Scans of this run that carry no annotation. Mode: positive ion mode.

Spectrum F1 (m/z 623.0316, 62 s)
274.9326 Th, 45; 289.9410 Th, 63; 331.9515 Th, 88; 351.9589 Th, 56; 353.9550 Th, 39; 393.9705 Th, 207; 395.9640 Th, 39; 413.9769 Th, 139; 415.9732 Th, 126; 455.9876 Th, 187; 457.9836 Th, 51; 475.9944 Th, 188; 477.9875 Th, 379; 478.9832 Th, 37; 540.0046 Th, 946; 541.0067 Th, 121; 558.0162 Th, 290; 623.0328 Th, 999

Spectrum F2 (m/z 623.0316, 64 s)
269.9374 Th, 55; 287.9490 Th, 48; 289.9429 Th, 70; 290.9259 Th, 66; 329.9562 Th, 50; 331.9528 Th, 141; 333.9507 Th, 59; 351.9579 Th, 86; 393.9702 Th, 265; 395.9650 Th, 47; 413.9765 Th, 168; 415.9701 Th, 138; 455.9875 Th, 206; 457.9841 Th, 81; 475.9932 Th, 248; 477.9892 Th, 408; 478.9835 Th, 46; 540.0062 Th, 999; 541.0098 Th, 128; 558.0156 Th, 376; 559.0204 Th, 52; 623.0319 Th, 855

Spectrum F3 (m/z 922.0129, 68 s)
246.0673 Th, 19; 248.0880 Th, 19; 287.0363 Th, 24; 289.1093 Th, 19; 301.1271 Th, 103; 410.1996 Th, 22; 533.1235 Th, 23; 607.1677 Th, 21; 622.0416 Th, 27; 644.0127 Th, 22; 687.1199 Th, 23; 713.9597 Th, 22; 789.9962 Th, 32; 790.9873 Th, 25; 879.6439 Th, 18; 922.0123 Th, 999

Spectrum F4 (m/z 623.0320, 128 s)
287.9469 Th, 58; 289.9434 Th, 83; 290.9280 Th, 62; 291.9402 Th, 49; 329.9584 Th, 40; 331.9539 Th, 137; 333.9476 Th, 40; 351.9607 Th, 95; 353.9539 Th, 45; 393.9687 Th, 252; 395.9669 Th, 39; 413.9781 Th, 170; 415.9720 Th, 157; 455.9877 Th, 217; 457.9831 Th, 67; 475.9930 Th, 272; 477.9899 Th, 394; 478.9878 Th, 48; 540.0057 Th, 999; 541.0102 Th, 100; 558.0161 Th, 320; 623.0311 Th, 812

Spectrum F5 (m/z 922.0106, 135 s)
109.8726 Th, 19; 172.0752 Th, 21; 206.1118 Th, 18; 209.0499 Th, 16; 283.1089 Th, 35; 290.0964 Th, 19; 301.0727 Th, 149; 319.9363 Th, 18; 338.1806 Th, 19; 378.1037 Th, 23; 387.1926 Th, 21; 415.2039 Th, 18; 513.3140 Th, 17; 622.0590 Th, 34; 645.0272 Th, 16; 677.9871 Th, 35; 714.3006 Th, 18; 748.6961 Th, 20; 789.9595 Th, 27; 801.7294 Th, 25; 889.2529 Th, 17; 922.0130 Th, 999

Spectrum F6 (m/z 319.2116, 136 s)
112.0750 Th, 97; 125.0718 Th, 197; 131.0433 Th, 74; 137.1131 Th, 109; 139.1196 Th, 113; 154.0721 Th, 190; 156.0772 Th, 105; 158.0891 Th, 88; 162.0905 Th, 122; 165.1011 Th, 76; 169.0981 Th, 118; 174.0934 Th, 121; 188.0709 Th, 83; 193.0817 Th, 80; 194.1223 Th, 97; 209.1267 Th, 660; 224.1082 Th, 91; 256.1425 Th, 74; 273.2138 Th, 118; 274.1278 Th, 83; 277.1402 Th, 107; 319.2103 Th, 999

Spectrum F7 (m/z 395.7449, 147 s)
129.1031 Th, 192; 141.1003 Th, 200; 143.1191 Th, 126; 147.1165 Th, 121; 169.0967 Th, 381; 183.1487 Th, 274; 187.1082 Th, 200; 195.1087 Th, 180; 219.1181 Th, 119; 226.1454 Th, 127; 238.1200 Th, 113; 240.1363 Th, 156; 244.1663 Th, 999; 251.1416 Th, 117; 266.1525 Th, 210; 272.1542 Th, 172; 284.1659 Th, 169; 309.1945 Th, 163; 337.1900 Th, 281; 363.2215 Th, 145; 377.1761 Th, 126; 393.2554 Th, 113

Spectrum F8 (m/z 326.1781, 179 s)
118.0679 Th, 48; 120.0831 Th, 128; 129.1057 Th, 74; 132.0093 Th, 61; 132.0789 Th, 48; 134.0965 Th, 50; 137.1098 Th, 168; 142.0633 Th, 49; 144.0789 Th, 148; 145.0864 Th, 47; 146.0613 Th, 823; 147.0645 Th, 70; 159.0918 Th, 61; 166.0828 Th, 45; 170.0610 Th, 153; 171.0692 Th, 47; 188.0703 Th, 999; 189.0748 Th, 212; 190.0786 Th, 43; 215.1374 Th, 46; 229.1544 Th, 39; 324.1934 Th, 69

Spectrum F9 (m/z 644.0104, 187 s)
143.1196 Th, 240; 171.1126 Th, 234; 173.1318 Th, 70; 197.1672 Th, 149; 201.1212 Th, 64; 215.1389 Th, 999; 216.1414 Th, 149; 225.1611 Th, 78; 228.1360 Th, 96; 282.1806 Th, 118; 283.1740 Th, 70; 297.1538 Th, 146; 311.1717 Th, 391; 315.1628 Th, 94; 329.1826 Th, 136; 365.2251 Th, 85; 382.2448 Th, 110; 400.2568 Th, 120; 410.2385 Th, 178; 411.2432 Th, 68; 428.2478 Th, 131; 602.0216 Th, 65

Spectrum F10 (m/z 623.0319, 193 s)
269.9373 Th, 44; 287.9471 Th, 41; 289.9414 Th, 79; 290.9265 Th, 41; 291.9377 Th, 43; 331.9522 Th, 122; 351.9608 Th, 89; 353.9526 Th, 52; 373.9634 Th, 44; 393.9699 Th, 207; 413.9745 Th, 162; 415.9721 Th, 151; 455.9865 Th, 198; 457.9825 Th, 69; 475.9928 Th, 268; 477.9893 Th, 416; 478.9884 Th, 59; 540.0066 Th, 999; 541.0082 Th, 122; 558.0164 Th, 347; 559.0173 Th, 41; 623.0330 Th, 966

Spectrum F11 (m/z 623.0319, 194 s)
269.9377 Th, 58; 287.9482 Th, 47; 289.9441 Th, 68; 291.9379 Th, 54; 329.9583 Th, 45; 331.9532 Th, 138; 333.9482 Th, 47; 351.9610 Th, 96; 353.9557 Th, 61; 373.9659 Th, 47; 393.9704 Th, 249; 413.9775 Th, 183; 415.9727 Th, 157; 455.9875 Th, 214; 457.9855 Th, 65; 475.9942 Th, 242; 477.9892 Th, 404; 478.9849 Th, 45; 540.0069 Th, 999; 541.0096 Th, 123; 558.0176 Th, 333; 623.0332 Th, 811

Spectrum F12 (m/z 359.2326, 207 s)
96.0835 Th, 26; 114.0927 Th, 9; 166.1548 Th, 10; 209.1628 Th, 10; 227.1803 Th, 9; 237.1455 Th, 76; 246.1463 Th, 29; 259.1433 Th, 8; 285.1790 Th, 20; 293.1983 Th, 13; 293.6834 Th, 155; 294.1864 Th, 48; 294.6859 Th, 18; 301.1466 Th, 9; 322.2451 Th, 7; 341.2240 Th, 12; 350.2272 Th, 115; 350.7251 Th, 42; 351.2336 Th, 12; 351.7311 Th, 9; 352.2250 Th, 8; 359.2313 Th, 999

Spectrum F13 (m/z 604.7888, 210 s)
188.0686 Th, 77; 205.0970 Th, 80; 256.1431 Th, 27; 283.1349 Th, 26; 302.0948 Th, 20; 302.1490 Th, 999; 303.1527 Th, 206; 380.1502 Th, 28; 397.1742 Th, 28; 400.1640 Th, 22; 415.2339 Th, 58; 440.2249 Th, 29; 495.1846 Th, 74; 512.2126 Th, 123; 592.2445 Th, 33

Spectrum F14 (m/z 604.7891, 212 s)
120.0849 Th, 75; 156.1453 Th, 72; 188.0730 Th, 94; 205.0972 Th, 153; 213.1272 Th, 72; 215.1324 Th, 86; 239.1763 Th, 94; 243.1141 Th, 85; 263.1388 Th, 123; 283.1394 Th, 122; 284.1409 Th, 79; 302.1506 Th, 999; 303.1504 Th, 96; 313.1912 Th, 81; 343.1369 Th, 97; 376.2231 Th, 72; 425.3135 Th, 80; 433.2113 Th, 72; 438.2951 Th, 91; 464.0915 Th, 86; 530.2297 Th, 72; 561.7932 Th, 80

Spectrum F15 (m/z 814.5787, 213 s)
415.7732 Th, 7; 793.5883 Th, 6; 814.5792 Th, 999

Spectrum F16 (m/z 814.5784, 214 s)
814.5797 Th, 999

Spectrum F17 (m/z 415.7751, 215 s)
96.0809 Th, 103; 112.0782 Th, 52; 114.0950 Th, 68; 188.0736 Th, 68; 205.1024 Th, 64; 209.1621 Th, 145; 224.1141 Th, 63; 227.1753 Th, 80; 264.1069 Th, 56; 283.1382 Th, 73; 293.6911 Th, 127; 294.1857 Th, 140; 301.1914 Th, 112; 302.1471 Th, 81; 308.1756 Th, 51; 373.1815 Th, 52; 378.1991 Th, 56; 398.2122 Th, 70; 406.7697 Th, 52; 407.2563 Th, 57; 413.2799 Th, 56; 415.7737 Th, 999

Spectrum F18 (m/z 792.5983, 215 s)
114.0915 Th, 68; 209.1623 Th, 78; 228.1591 Th, 93; 322.2502 Th, 97; 339.2825 Th, 34; 340.2590 Th, 64; 341.2448 Th, 71; 435.3264 Th, 91; 452.3711 Th, 80; 453.3658 Th, 32; 454.3301 Th, 40; 454.3551 Th, 36; 516.9618 Th, 32; 548.4139 Th, 54; 661.5020 Th, 89; 679.5153 Th, 54; 709.9388 Th, 33; 774.5798 Th, 213; 775.5928 Th, 127; 776.6117 Th, 34; 789.5458 Th, 33; 792.5978 Th, 999

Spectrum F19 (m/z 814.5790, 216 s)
177.1064 Th, 15; 210.0932 Th, 19; 227.1795 Th, 19; 242.1063 Th, 12; 244.0898 Th, 12; 262.1895 Th, 13; 270.1632 Th, 13; 302.1395 Th, 26; 335.1539 Th, 11; 364.1547 Th, 12; 414.2077 Th, 21; 420.1773 Th, 15; 448.1340 Th, 12; 476.1031 Th, 13; 482.2941 Th, 15; 495.2247 Th, 15; 540.0381 Th, 11; 541.1559 Th, 12; 576.2828 Th, 13; 653.2781 Th, 12; 812.3943 Th, 12; 814.5795 Th, 999

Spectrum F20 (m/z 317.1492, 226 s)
96.0523 Th, 27; 109.1048 Th, 27; 119.0484 Th, 27; 126.0890 Th, 28; 132.0863 Th, 31; 137.1074 Th, 999; 138.1097 Th, 51; 139.0911 Th, 32; 141.0670 Th, 26; 154.0811 Th, 28; 155.0785 Th, 27; 163.1255 Th, 42; 165.1100 Th, 32; 186.1319 Th, 28; 209.0918 Th, 443; 210.0948 Th, 122; 215.0768 Th, 31; 224.1018 Th, 38; 226.0926 Th, 26; 245.1144 Th, 26; 255.1056 Th, 39; 255.1436 Th, 31

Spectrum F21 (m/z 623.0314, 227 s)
269.9365 Th, 46; 287.9467 Th, 47; 289.9436 Th, 72; 290.9283 Th, 50; 291.9374 Th, 44; 331.9535 Th, 129; 351.9608 Th, 98; 353.9544 Th, 44; 373.9664 Th, 46; 393.9698 Th, 255; 413.9763 Th, 165; 415.9732 Th, 139; 455.9876 Th, 224; 457.9821 Th, 82; 475.9925 Th, 257; 477.9888 Th, 429; 478.9861 Th, 47; 540.0056 Th, 999; 541.0069 Th, 117; 558.0168 Th, 339; 559.0181 Th, 42; 623.0324 Th, 869

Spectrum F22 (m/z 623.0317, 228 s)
287.9466 Th, 45; 289.9431 Th, 68; 290.9283 Th, 54; 291.9384 Th, 50; 329.9579 Th, 44; 331.9525 Th, 120; 333.9496 Th, 42; 351.9588 Th, 103; 373.9611 Th, 40; 393.9696 Th, 206; 395.9653 Th, 51; 413.9750 Th, 166; 415.9718 Th, 154; 455.9868 Th, 215; 457.9810 Th, 62; 475.9930 Th, 268; 477.9884 Th, 393; 478.9899 Th, 39; 540.0052 Th, 999; 541.0094 Th, 128; 558.0170 Th, 320; 623.0315 Th, 868

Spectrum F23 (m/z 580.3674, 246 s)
102.0571 Th, 84; 104.0484 Th, 65; 120.0667 Th, 999; 121.0718 Th, 98; 141.0564 Th, 70; 156.1745 Th, 80; 201.0975 Th, 84; 202.0023 Th, 108; 208.1457 Th, 77; 279.2336 Th, 279; 319.2289 Th, 76; 330.1476 Th, 77; 336.1632 Th, 68; 364.2916 Th, 108; 380.2764 Th, 176; 382.2949 Th, 498; 383.3086 Th, 99; 387.1294 Th, 70; 398.2825 Th, 193; 398.3209 Th, 86; 402.2187 Th, 76; 458.6768 Th, 66

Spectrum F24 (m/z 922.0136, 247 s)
129.1017 Th, 67; 137.1122 Th, 27; 155.0796 Th, 34; 216.1328 Th, 25; 218.1100 Th, 25; 233.1319 Th, 35; 257.0871 Th, 25; 261.1254 Th, 39; 267.1493 Th, 25; 307.1168 Th, 26; 354.2323 Th, 27; 384.2233 Th, 30; 418.2099 Th, 36; 502.2256 Th, 35; 516.2700 Th, 41; 530.2922 Th, 117; 546.2539 Th, 29; 732.2980 Th, 28; 789.9803 Th, 26; 803.3766 Th, 28; 824.0332 Th, 37; 922.0157 Th, 999

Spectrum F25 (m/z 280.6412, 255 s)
98.9782 Th, 93; 116.9863 Th, 93; 121.0980 Th, 69; 150.0091 Th, 105; 150.1330 Th, 62; 152.1163 Th, 96; 168.0160 Th, 152; 174.0061 Th, 240; 177.0057 Th, 160; 192.0165 Th, 999; 193.0194 Th, 72; 195.0230 Th, 74; 210.0291 Th, 389; 217.1324 Th, 107; 234.0260 Th, 131; 236.0390 Th, 64; 252.0906 Th, 62; 259.1151 Th, 71; 263.1395 Th, 69; 266.1067 Th, 104; 270.1003 Th, 352; 274.0826 Th, 73

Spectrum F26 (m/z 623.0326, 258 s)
269.9380 Th, 43; 287.9465 Th, 40; 289.9431 Th, 71; 290.9275 Th, 52; 291.9371 Th, 42; 331.9543 Th, 105; 333.9491 Th, 38; 351.9581 Th, 104; 353.9550 Th, 55; 393.9706 Th, 234; 413.9767 Th, 168; 415.9725 Th, 152; 455.9865 Th, 188; 457.9808 Th, 63; 475.9935 Th, 238; 477.9890 Th, 412; 478.9851 Th, 57; 540.0067 Th, 999; 541.0098 Th, 118; 558.0163 Th, 324; 559.0228 Th, 52; 623.0331 Th, 963

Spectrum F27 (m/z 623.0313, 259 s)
287.9453 Th, 64; 289.9435 Th, 74; 290.9279 Th, 57; 291.9370 Th, 55; 329.9552 Th, 45; 331.9532 Th, 162; 351.9599 Th, 89; 353.9557 Th, 48; 373.9630 Th, 53; 393.9708 Th, 264; 395.9671 Th, 47; 413.9770 Th, 168; 415.9718 Th, 151; 455.9873 Th, 202; 457.9835 Th, 69; 475.9922 Th, 283; 477.9884 Th, 481; 478.9861 Th, 48; 540.0063 Th, 999; 541.0097 Th, 133; 558.0165 Th, 379; 623.0322 Th, 859

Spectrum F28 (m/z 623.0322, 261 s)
269.9348 Th, 63; 287.9503 Th, 52; 289.9426 Th, 90; 329.9570 Th, 63; 331.9531 Th, 135; 351.9607 Th, 106; 353.9532 Th, 54; 373.9632 Th, 59; 391.9749 Th, 47; 393.9701 Th, 243; 395.9645 Th, 56; 413.9753 Th, 180; 415.9721 Th, 176; 455.9862 Th, 238; 457.9821 Th, 69; 475.9934 Th, 262; 477.9891 Th, 415; 478.9907 Th, 53; 540.0058 Th, 999; 541.0084 Th, 121; 558.0168 Th, 361; 623.0331 Th, 920

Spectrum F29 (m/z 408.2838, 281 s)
106.0507 Th, 42; 163.1251 Th, 40; 164.1306 Th, 22; 165.1406 Th, 30; 275.2516 Th, 69; 303.2418 Th, 999; 304.2462 Th, 139; 305.2460 Th, 20; 321.2536 Th, 117; 328.2762 Th, 23; 346.2901 Th, 25; 390.2788 Th, 46; 408.2845 Th, 177

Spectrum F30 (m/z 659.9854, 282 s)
190.9138 Th, 47; 213.0294 Th, 45; 283.1131 Th, 52; 303.0674 Th, 251; 325.0444 Th, 45; 350.1960 Th, 48; 378.2567 Th, 88; 396.2698 Th, 329; 438.2867 Th, 73; 453.2778 Th, 51; 539.2998 Th, 79; 540.2752 Th, 64; 553.3121 Th, 112; 557.3041 Th, 50; 596.3399 Th, 399; 597.2085 Th, 56; 597.3307 Th, 89; 602.0179 Th, 153; 613.3176 Th, 45; 640.3215 Th, 107; 641.3451 Th, 62; 658.3419 Th, 999

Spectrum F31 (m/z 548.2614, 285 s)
106.0510 Th, 30; 136.0727 Th, 29; 198.2192 Th, 24; 361.1948 Th, 24; 370.2958 Th, 56; 371.1519 Th, 22; 406.1351 Th, 22; 517.7466 Th, 22; 524.7362 Th, 28; 525.2545 Th, 27; 525.7548 Th, 34; 530.2477 Th, 48; 530.7491 Th, 76; 531.2358 Th, 38; 533.2453 Th, 24; 533.7530 Th, 24; 534.2649 Th, 55; 539.2538 Th, 148; 539.7490 Th, 202; 540.2535 Th, 87; 540.7607 Th, 33; 548.2620 Th, 999

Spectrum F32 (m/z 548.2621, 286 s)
136.0735 Th, 24; 361.1931 Th, 18; 370.2924 Th, 31; 391.6896 Th, 20; 392.1935 Th, 18; 449.2409 Th, 17; 482.2321 Th, 20; 516.7445 Th, 30; 524.2521 Th, 19; 524.7428 Th, 27; 525.2543 Th, 23; 530.2476 Th, 41; 530.7495 Th, 51; 531.2355 Th, 45; 533.2599 Th, 55; 533.7625 Th, 29; 534.2548 Th, 40; 539.2586 Th, 122; 539.7540 Th, 164; 540.2527 Th, 80; 540.7464 Th, 28; 548.2625 Th, 999

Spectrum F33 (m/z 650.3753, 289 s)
102.0542 Th, 159; 120.0663 Th, 999; 121.0670 Th, 94; 127.0391 Th, 76; 149.1329 Th, 47; 178.0153 Th, 41; 251.2393 Th, 105; 281.2234 Th, 52; 291.0691 Th, 43; 324.2901 Th, 74; 351.0019 Th, 51; 352.2884 Th, 113; 370.2916 Th, 581; 371.2959 Th, 153; 385.0640 Th, 51; 449.2209 Th, 43; 463.7109 Th, 45; 517.3165 Th, 41; 550.2145 Th, 59; 550.3049 Th, 47; 594.3237 Th, 47; 646.4108 Th, 43

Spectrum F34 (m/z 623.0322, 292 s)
269.9384 Th, 50; 287.9493 Th, 50; 289.9418 Th, 78; 329.9572 Th, 52; 331.9535 Th, 134; 333.9474 Th, 50; 351.9594 Th, 105; 353.9544 Th, 56; 373.9625 Th, 49; 393.9711 Th, 252; 395.9660 Th, 51; 413.9771 Th, 153; 415.9715 Th, 142; 455.9872 Th, 205; 457.9858 Th, 75; 475.9941 Th, 263; 477.9901 Th, 416; 478.9884 Th, 57; 540.0057 Th, 987; 541.0095 Th, 132; 558.0168 Th, 402; 623.0324 Th, 999

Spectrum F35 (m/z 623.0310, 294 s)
287.9476 Th, 51; 289.9412 Th, 59; 290.9267 Th, 42; 291.9385 Th, 42; 331.9528 Th, 124; 351.9608 Th, 95; 353.9575 Th, 54; 373.9612 Th, 40; 393.9686 Th, 236; 395.9647 Th, 44; 413.9765 Th, 146; 415.9720 Th, 170; 455.9871 Th, 218; 457.9831 Th, 55; 475.9933 Th, 236; 477.9897 Th, 390; 478.9901 Th, 43; 540.0065 Th, 999; 541.0092 Th, 126; 558.0165 Th, 348; 559.0214 Th, 40; 623.0324 Th, 829

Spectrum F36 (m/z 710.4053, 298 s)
102.0590 Th, 258; 115.0883 Th, 439; 116.0886 Th, 91; 132.1027 Th, 120; 226.1200 Th, 491; 233.1484 Th, 552; 326.1818 Th, 132; 327.1559 Th, 120; 338.2302 Th, 97; 343.2025 Th, 183; 356.2396 Th, 301; 361.2086 Th, 91; 394.1661 Th, 126; 440.2586 Th, 93; 441.2352 Th, 119; 458.2610 Th, 999; 459.2840 Th, 130; 460.2727 Th, 108; 557.3334 Th, 92; 589.3070 Th, 174; 607.3098 Th, 228; 708.3641 Th, 146

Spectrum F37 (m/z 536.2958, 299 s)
101.0722 Th, 85; 136.0763 Th, 999; 137.0777 Th, 97; 157.0647 Th, 84; 167.0821 Th, 84; 209.0914 Th, 77; 212.1020 Th, 211; 212.2364 Th, 707; 213.2385 Th, 101; 233.0916 Th, 204; 237.2239 Th, 76; 243.1076 Th, 96; 250.1191 Th, 167; 261.0840 Th, 131; 278.1129 Th, 297; 281.1247 Th, 95; 299.1339 Th, 132; 316.1624 Th, 97; 341.2788 Th, 73; 375.1361 Th, 87; 392.1559 Th, 112; 455.3244 Th, 72

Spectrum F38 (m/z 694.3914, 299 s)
102.0552 Th, 217; 115.0886 Th, 489; 144.0738 Th, 158; 169.1328 Th, 141; 187.1421 Th, 128; 198.1232 Th, 383; 201.1264 Th, 108; 212.2014 Th, 351; 226.1187 Th, 999; 227.1242 Th, 195; 231.0977 Th, 344; 244.1313 Th, 110; 309.1507 Th, 184; 310.1396 Th, 110; 314.2279 Th, 385; 315.2359 Th, 162; 327.1637 Th, 212; 342.2286 Th, 406; 343.2395 Th, 115; 555.2651 Th, 133; 558.3026 Th, 154; 607.3145 Th, 149

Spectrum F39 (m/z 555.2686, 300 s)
136.0786 Th, 47; 194.0811 Th, 29; 212.2364 Th, 28; 260.1083 Th, 30; 352.6949 Th, 33; 373.2017 Th, 41; 385.0770 Th, 28; 420.2182 Th, 33; 532.2759 Th, 42; 533.2561 Th, 29; 537.2654 Th, 32; 538.2454 Th, 61; 540.2545 Th, 41; 540.7626 Th, 65; 541.2706 Th, 59; 541.7659 Th, 40; 546.2611 Th, 77; 546.7553 Th, 142; 547.2457 Th, 61; 547.7618 Th, 27; 553.3311 Th, 77; 555.2683 Th, 999

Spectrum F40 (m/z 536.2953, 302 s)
101.0754 Th, 102; 136.0752 Th, 999; 139.0530 Th, 125; 167.0776 Th, 148; 202.0825 Th, 117; 209.0897 Th, 128; 211.0587 Th, 97; 212.1021 Th, 387; 212.2376 Th, 504; 233.0905 Th, 277; 237.2254 Th, 241; 250.1143 Th, 115; 254.1158 Th, 124; 261.0862 Th, 207; 278.1148 Th, 312; 281.1151 Th, 222; 299.1385 Th, 190; 323.1320 Th, 170; 323.2703 Th, 147; 354.3025 Th, 146; 355.2989 Th, 95; 520.2009 Th, 112

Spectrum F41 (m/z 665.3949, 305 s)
101.0249 Th, 47; 102.0520 Th, 150; 106.0506 Th, 86; 109.0205 Th, 49; 120.0661 Th, 999; 121.0656 Th, 95; 121.1049 Th, 54; 265.2492 Th, 60; 266.9072 Th, 47; 275.0980 Th, 43; 328.1604 Th, 43; 330.1712 Th, 43; 348.2866 Th, 49; 366.3003 Th, 77; 384.3097 Th, 626; 385.3148 Th, 163; 386.3114 Th, 52; 397.2267 Th, 58; 488.8446 Th, 47; 539.9991 Th, 59; 565.3687 Th, 48; 622.0268 Th, 261

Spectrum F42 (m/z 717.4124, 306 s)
102.0569 Th, 133; 115.0858 Th, 185; 132.1042 Th, 188; 169.1359 Th, 107; 198.1228 Th, 194; 213.0877 Th, 102; 215.1428 Th, 116; 226.1189 Th, 999; 227.1221 Th, 118; 231.1010 Th, 121; 233.1512 Th, 363; 240.2329 Th, 116; 309.1491 Th, 123; 327.1658 Th, 206; 361.2103 Th, 234; 370.2554 Th, 187; 376.1496 Th, 190; 441.2373 Th, 347; 458.2602 Th, 920; 459.2627 Th, 311; 607.3063 Th, 393; 608.3133 Th, 106

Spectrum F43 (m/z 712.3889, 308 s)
102.0570 Th, 556; 115.0874 Th, 999; 169.1335 Th, 108; 187.1472 Th, 140; 198.1224 Th, 233; 209.1886 Th, 104; 213.0868 Th, 91; 226.1181 Th, 893; 226.2157 Th, 457; 227.2175 Th, 175; 231.0949 Th, 92; 310.2383 Th, 104; 327.1638 Th, 105; 328.2455 Th, 238; 329.2491 Th, 89; 356.2432 Th, 372; 357.2467 Th, 97; 492.3067 Th, 236; 493.3090 Th, 170; 526.2542 Th, 149; 535.2681 Th, 162; 712.3917 Th, 351

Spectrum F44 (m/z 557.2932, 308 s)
171.1150 Th, 43; 201.0887 Th, 58; 203.0593 Th, 36; 210.0416 Th, 39; 243.0460 Th, 93; 247.0979 Th, 35; 280.1953 Th, 46; 281.1329 Th, 45; 285.0248 Th, 45; 285.0628 Th, 219; 295.2224 Th, 58; 303.0670 Th, 325; 304.0710 Th, 42; 411.2223 Th, 40; 413.0735 Th, 35; 442.2434 Th, 39; 448.9782 Th, 47; 457.2741 Th, 64; 537.7338 Th, 37; 555.2800 Th, 50; 555.3804 Th, 35; 557.2941 Th, 999

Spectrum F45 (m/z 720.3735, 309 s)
102.0555 Th, 58; 115.0896 Th, 220; 198.1228 Th, 65; 226.1194 Th, 294; 327.1646 Th, 61; 394.1588 Th, 61; 441.2320 Th, 66; 458.2605 Th, 175; 459.2647 Th, 70; 485.7108 Th, 108; 520.7380 Th, 81; 521.2262 Th, 77; 542.7409 Th, 108; 543.2561 Th, 55; 607.3011 Th, 111; 650.3344 Th, 58; 698.3533 Th, 193; 698.8640 Th, 108; 711.3732 Th, 58; 711.8524 Th, 82; 712.3786 Th, 72; 720.3724 Th, 999

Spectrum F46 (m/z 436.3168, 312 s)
110.0699 Th, 31; 120.0681 Th, 85; 133.9580 Th, 21; 163.1258 Th, 49; 179.1577 Th, 21; 247.2210 Th, 22; 289.2674 Th, 38; 290.2697 Th, 26; 301.3506 Th, 23; 317.1862 Th, 24; 317.2581 Th, 999; 318.2607 Th, 155; 335.2706 Th, 105; 336.2570 Th, 39; 373.1747 Th, 23; 374.3080 Th, 95; 375.3257 Th, 30; 390.3168 Th, 28; 392.2904 Th, 29; 418.3028 Th, 41; 436.3126 Th, 242

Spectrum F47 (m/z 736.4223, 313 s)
100.0694 Th, 79; 101.0738 Th, 155; 102.0526 Th, 81; 115.0868 Th, 168; 140.0725 Th, 133; 140.1005 Th, 81; 157.1335 Th, 77; 181.0905 Th, 107; 185.0951 Th, 110; 185.1311 Th, 460; 187.1426 Th, 117; 190.9480 Th, 78; 198.1210 Th, 263; 226.1172 Th, 999; 226.2224 Th, 170; 227.1219 Th, 260; 231.1026 Th, 101; 283.1355 Th, 186; 309.1552 Th, 153; 310.1443 Th, 90; 327.1654 Th, 169; 698.3472 Th, 76

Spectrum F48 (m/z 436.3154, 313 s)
120.0644 Th, 66; 151.1215 Th, 22; 178.1450 Th, 26; 234.0421 Th, 23; 289.2684 Th, 44; 317.2578 Th, 999; 318.2607 Th, 246; 319.2716 Th, 31; 335.2654 Th, 157; 336.2732 Th, 53; 374.3158 Th, 101; 375.3147 Th, 33; 392.2881 Th, 35; 418.3092 Th, 52; 436.3131 Th, 223

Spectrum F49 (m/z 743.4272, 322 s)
102.0571 Th, 64; 115.0870 Th, 222; 140.1089 Th, 51; 185.1285 Th, 520; 186.1321 Th, 79; 187.1430 Th, 100; 198.1232 Th, 263; 226.1183 Th, 999; 227.1204 Th, 87; 244.1297 Th, 47; 309.1543 Th, 147; 327.1632 Th, 200; 330.3011 Th, 51; 370.2585 Th, 60; 437.1907 Th, 95; 685.3741 Th, 47; 693.8884 Th, 101; 694.3950 Th, 57; 734.4342 Th, 47; 734.9230 Th, 72; 735.4172 Th, 47; 743.4286 Th, 218

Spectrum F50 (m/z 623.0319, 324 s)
269.9357 Th, 52; 287.9474 Th, 54; 289.9449 Th, 49; 290.9285 Th, 44; 291.9387 Th, 59; 311.9477 Th, 39; 329.9547 Th, 41; 331.9535 Th, 121; 351.9584 Th, 81; 373.9625 Th, 44; 393.9695 Th, 232; 413.9764 Th, 150; 415.9714 Th, 142; 455.9860 Th, 209; 457.9807 Th, 67; 475.9928 Th, 226; 477.9887 Th, 381; 478.9875 Th, 51; 540.0053 Th, 982; 541.0090 Th, 132; 558.0148 Th, 339; 623.0323 Th, 999

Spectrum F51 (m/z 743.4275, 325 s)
101.0716 Th, 38; 115.0884 Th, 173; 116.0900 Th, 52; 140.1084 Th, 50; 185.1292 Th, 355; 187.1467 Th, 79; 198.1246 Th, 197; 226.1186 Th, 999; 227.1190 Th, 60; 240.2337 Th, 54; 244.1299 Th, 38; 299.1731 Th, 38; 309.1546 Th, 228; 327.1639 Th, 110; 328.1632 Th, 47; 352.2487 Th, 38; 370.2567 Th, 55; 536.3661 Th, 41; 695.3952 Th, 36; 727.3861 Th, 41; 734.9218 Th, 58; 743.4277 Th, 86

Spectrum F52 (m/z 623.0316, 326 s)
125.9915 Th, 49; 269.9395 Th, 44; 289.9435 Th, 85; 309.9507 Th, 48; 329.9580 Th, 46; 331.9530 Th, 127; 333.9485 Th, 52; 351.9594 Th, 115; 353.9559 Th, 50; 373.9645 Th, 48; 391.9716 Th, 43; 393.9708 Th, 260; 413.9767 Th, 151; 415.9707 Th, 135; 455.9874 Th, 208; 457.9841 Th, 60; 475.9923 Th, 223; 477.9888 Th, 409; 540.0065 Th, 999; 541.0117 Th, 116; 558.0176 Th, 328; 623.0327 Th, 885

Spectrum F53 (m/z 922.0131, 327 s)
214.1362 Th, 30; 219.0369 Th, 34; 227.1435 Th, 30; 372.2044 Th, 40; 383.2960 Th, 30; 566.9775 Th, 29; 567.2795 Th, 38; 620.2797 Th, 31; 677.9854 Th, 54; 691.2746 Th, 41; 716.6875 Th, 38; 742.8054 Th, 30; 763.8435 Th, 31; 790.0228 Th, 35; 825.9886 Th, 31; 922.0187 Th, 999

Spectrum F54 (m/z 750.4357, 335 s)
115.0868 Th, 219; 140.1067 Th, 63; 185.1293 Th, 483; 186.1314 Th, 53; 187.1455 Th, 74; 198.1233 Th, 347; 226.1179 Th, 999; 227.1197 Th, 156; 230.1134 Th, 51; 296.1608 Th, 44; 309.1554 Th, 193; 327.1679 Th, 209; 384.2748 Th, 54; 692.3872 Th, 52; 692.8981 Th, 52; 700.9006 Th, 146; 701.4035 Th, 90; 701.9028 Th, 60; 741.4362 Th, 79; 741.9245 Th, 94; 742.4176 Th, 71; 750.4373 Th, 291

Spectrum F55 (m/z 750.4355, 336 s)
115.0882 Th, 220; 140.0736 Th, 37; 140.1040 Th, 41; 185.1293 Th, 557; 186.1299 Th, 88; 187.1400 Th, 60; 198.1229 Th, 233; 199.1216 Th, 40; 212.1038 Th, 56; 226.1182 Th, 999; 227.1207 Th, 151; 231.0980 Th, 62; 244.1314 Th, 46; 309.1519 Th, 186; 327.1651 Th, 130; 384.2731 Th, 50; 691.8818 Th, 36; 700.9036 Th, 63; 701.3990 Th, 36; 741.4327 Th, 45; 741.9286 Th, 48; 750.4380 Th, 204

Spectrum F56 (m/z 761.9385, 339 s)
115.0874 Th, 331; 116.0937 Th, 60; 140.0693 Th, 59; 169.1380 Th, 67; 183.1126 Th, 77; 187.1450 Th, 135; 198.1242 Th, 355; 199.1255 Th, 64; 212.1053 Th, 120; 226.1177 Th, 999; 227.1227 Th, 196; 231.1037 Th, 69; 283.1364 Th, 100; 309.1511 Th, 269; 327.1609 Th, 283; 422.2329 Th, 66; 712.4007 Th, 82; 712.9002 Th, 68; 741.3948 Th, 162; 741.8611 Th, 58; 741.9071 Th, 96; 744.4300 Th, 70

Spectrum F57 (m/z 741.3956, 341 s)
101.0737 Th, 50; 102.0561 Th, 54; 115.0889 Th, 139; 187.1428 Th, 50; 226.1179 Th, 155; 233.1516 Th, 52; 304.2586 Th, 133; 370.2930 Th, 53; 458.2570 Th, 75; 520.7402 Th, 149; 521.2351 Th, 59; 542.7596 Th, 106; 543.2451 Th, 71; 607.3065 Th, 72; 628.2709 Th, 58; 685.8700 Th, 54; 688.3605 Th, 51; 719.3835 Th, 145; 719.8718 Th, 53; 732.8811 Th, 51; 733.3906 Th, 52; 741.3937 Th, 999

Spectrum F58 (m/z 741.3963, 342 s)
115.0854 Th, 182; 132.1022 Th, 160; 185.1292 Th, 108; 198.1208 Th, 114; 226.1160 Th, 288; 233.1495 Th, 158; 282.2850 Th, 98; 304.2645 Th, 83; 327.1618 Th, 250; 361.2044 Th, 98; 412.3085 Th, 100; 423.2202 Th, 81; 458.2666 Th, 477; 459.2659 Th, 264; 486.2181 Th, 81; 543.2590 Th, 80; 719.3930 Th, 224; 719.8823 Th, 156; 720.8912 Th, 94; 732.9041 Th, 84; 738.9761 Th, 85; 741.3934 Th, 999

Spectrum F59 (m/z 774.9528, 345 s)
101.0727 Th, 106; 115.0844 Th, 154; 187.1454 Th, 73; 197.1284 Th, 126; 198.1280 Th, 295; 202.1220 Th, 62; 209.0926 Th, 65; 226.1184 Th, 999; 227.0951 Th, 97; 227.1254 Th, 126; 243.1459 Th, 84; 244.1242 Th, 69; 280.1681 Th, 51; 282.1503 Th, 65; 283.1410 Th, 115; 309.1550 Th, 211; 327.1677 Th, 288; 370.2599 Th, 89; 412.2569 Th, 89; 512.7044 Th, 62; 644.0171 Th, 93; 774.9567 Th, 88

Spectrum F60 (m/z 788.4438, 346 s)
102.0562 Th, 103; 110.0598 Th, 72; 115.0900 Th, 302; 169.1291 Th, 81; 197.1252 Th, 79; 198.1239 Th, 126; 226.1184 Th, 999; 227.1171 Th, 98; 230.1191 Th, 98; 231.1007 Th, 113; 241.1189 Th, 75; 309.1466 Th, 180; 327.1682 Th, 199; 368.2721 Th, 209; 412.2485 Th, 70; 423.2494 Th, 71; 547.5076 Th, 69; 560.2830 Th, 92; 575.3115 Th, 79; 614.1701 Th, 73; 761.4239 Th, 72; 779.9514 Th, 131

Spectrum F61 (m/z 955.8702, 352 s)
102.0552 Th, 59; 115.0854 Th, 113; 226.1185 Th, 225; 335.2608 Th, 56; 488.7084 Th, 56; 520.7507 Th, 60; 535.2789 Th, 127; 542.7502 Th, 73; 543.2558 Th, 64; 695.3576 Th, 54; 704.3721 Th, 67; 718.4064 Th, 123; 718.8998 Th, 62; 719.3999 Th, 58; 726.2845 Th, 70; 726.3923 Th, 999; 726.8971 Th, 891; 727.3899 Th, 611; 727.9049 Th, 155; 728.3940 Th, 120; 821.4237 Th, 59; 932.4655 Th, 94

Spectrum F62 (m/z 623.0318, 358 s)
125.9918 Th, 46; 269.9352 Th, 49; 289.9428 Th, 86; 290.9257 Th, 47; 291.9386 Th, 49; 329.9608 Th, 49; 331.9533 Th, 121; 351.9597 Th, 66; 353.9553 Th, 67; 373.9609 Th, 51; 393.9702 Th, 229; 413.9760 Th, 158; 415.9698 Th, 172; 455.9877 Th, 240; 457.9808 Th, 64; 475.9945 Th, 268; 477.9877 Th, 392; 478.9796 Th, 45; 540.0063 Th, 999; 541.0111 Th, 125; 558.0153 Th, 321; 623.0327 Th, 868

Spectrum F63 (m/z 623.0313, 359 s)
269.9364 Th, 40; 289.9433 Th, 76; 291.9383 Th, 39; 331.9531 Th, 120; 333.9486 Th, 44; 351.9577 Th, 93; 353.9544 Th, 49; 373.9622 Th, 43; 391.9739 Th, 51; 393.9707 Th, 191; 395.9643 Th, 52; 413.9749 Th, 147; 415.9723 Th, 156; 455.9866 Th, 242; 457.9854 Th, 70; 475.9944 Th, 180; 477.9894 Th, 444; 478.9825 Th, 50; 540.0048 Th, 999; 541.0120 Th, 96; 558.0153 Th, 319; 623.0322 Th, 997

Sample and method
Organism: Bacillus subtilis
MS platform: maXis
Study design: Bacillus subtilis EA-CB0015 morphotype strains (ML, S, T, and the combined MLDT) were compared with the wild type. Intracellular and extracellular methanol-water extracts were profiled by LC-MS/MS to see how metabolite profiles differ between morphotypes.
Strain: EA-CB0015
Genotype: morphotype T
Dataset: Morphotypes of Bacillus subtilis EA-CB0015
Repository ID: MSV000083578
